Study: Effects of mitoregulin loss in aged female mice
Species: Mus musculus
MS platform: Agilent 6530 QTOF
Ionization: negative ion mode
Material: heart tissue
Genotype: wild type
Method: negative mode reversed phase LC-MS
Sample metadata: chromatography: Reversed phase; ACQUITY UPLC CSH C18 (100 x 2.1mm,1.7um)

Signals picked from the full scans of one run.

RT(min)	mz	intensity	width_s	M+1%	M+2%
7.40	746.5	8.6e5	6	50	12
7.40	1494.0	3.4e4	4	102	-
7.40	1538.1	1.6e3	6	88	-
7.43	1542.1	6.1e2	5	69	-
7.44	840.6	7.1e3	6	48	14
7.44	1524.0	2.1e3	5	87	-
7.45	776.5	3.9e4	6	42	9
7.45	1488.0	6.6e2	5	89	-
7.46	1520.0	8.0e3	5	98	-
7.48	740.5	1.2e4	6	46	10
7.48	1173.8	6.4e2	6	78	-
7.49	866.6	1.4e3	7	65	-
7.49	1515.1	6.3e2	6	56	-
7.50	772.5	4.4e5	6	48	11
7.50	1546.1	6.1e3	5	106	-
7.52	812.6	4.6e3	6	45	14
7.52	126.9	7.8e2	18	-	-
7.52	1207.8	7.3e2	6	55	-
7.53	1175.8	6.1e3	4	75	30
7.53	786.6	5.0e3	6	42	-
7.53	719.3	9.9e2	6	57	-
7.53	491.4	8.7e2	5	-	-
7.55	838.6	9.2e3	5	44	-
7.55	761.5	3.4e3	6	-	-
7.55	816.6	3.4e3	5	51	-
7.55	848.6	1.8e3	5	59	-
7.57	1606.1	1.7e3	4	111	-
7.59	709.5	1.4e3	7	40	-
7.59	946.6	8.2e2	11	62	-
7.61	764.5	1.6e4	8	40	13
7.61	868.6	7.2e2	9	-	-
7.62	878.6	1.2e6	9	57	16
7.63	798.5	1.1e3	6	-	-
7.63	799.5	9.5e2	6	39	-
7.64	1609.2	1.4e3	6	100	-
7.64	952.6	9.1e2	6	67	-
7.67	722.5	9.1e4	6	39	7
7.67	775.6	1.8e4	8	40	9
7.67	1556.1	1.7e3	5	108	-
7.68	904.6	1.3e3	7	61	21
7.69	1612.2	6.6e3	5	93	-
7.70	778.6	1.7e5	6	39	8
7.70	752.5	3.7e3	7	44	13
7.70	1582.1	1.6e3	6	82	-
7.71	748.5	1.1e5	7	40	8
7.71	836.6	1.1e3	7	44	-
7.71	1512.1	8.8e2	5	81	-
7.71	1482.1	6.8e2	5	79	-
7.71	814.6	5.7e2	7	54	-
7.75	1638.2	3.0e3	6	97	-
7.75	1538.1	1.5e3	5	84	-
7.76	1508.1	7.4e2	6	94	-
7.77	774.5	2.7e4	5	-	-
7.77	872.6	7.1e2	6	58	-
7.78	804.6	4.1e5	6	46	10
7.78	1564.2	5.3e3	4	89	-
7.80	801.6	8.3e3	5	47	12
7.81	698.5	1.3e4	5	39	9
7.81	751.5	2.5e3	10	-	-
7.81	818.6	2.4e3	5	46	15
7.81	728.5	8.3e2	5	33	-
7.82	760.5	2.1e4	5	39	-
7.83	1614.2	4.6e3	4	97	-
7.83	1688.2	7.0e2	5	102	-
7.84	922.6	5.6e2	5	59	-
7.85	854.6	5.2e5	6	51	12
7.85	1664.2	6.5e3	4	110	-
7.85	1550.1	1.8e3	6	93	-
7.85	1641.2	6.5e2	13	53	-
7.87	443.2	2.0e3	8	44	19
7.87	625.4	1.0e3	7	48	-
7.88	1690.2	1.1e3	6	95	-
7.89	1600.1	2.4e4	6	102	-
7.90	880.6	4.1e4	9	47	11
7.90	1625.1	7.3e2	10	-	-
7.91	1328.0	5.6e2	5	91	-
7.93	1582.1	1.1e5	5	103	-
7.93	582.5	5.3e3	7	34	9
7.93	1626.1	3.9e3	6	96	-
7.94	790.5	1.5e6	8	50	14
7.94	1624.1	8.1e2	11	-	-
7.96	816.6	3.9e3	6	54	-
7.96	1608.1	5.7e2	6	115	-
7.96	859.5	5.6e2	12	-	-
7.97	775.5	1.3e4	6	44	13
7.98	1576.1	6.1e3	5	99	-
8.01	862.6	8.3e3	6	49	-
8.01	748.5	7.1e3	6	47	-
8.02	830.6	2.3e5	6	45	9
8.02	1616.2	1.4e3	5	92	-
8.02	838.6	7.4e2	7	53	-
8.03	898.6	5.7e2	5	41	-
8.06	716.5	9.7e3	6	40	9
8.06	608.5	7.1e3	6	36	8
8.07	892.6	1.3e4	6	49	13
8.07	585.3	1.3e3	14	51	29
8.08	690.4	1.3e3	6	51	-
8.09	1558.1	1.5e3	7	90	-
8.09	1552.1	1.3e3	6	103	-
8.10	789.6	3.3e3	13	-	-
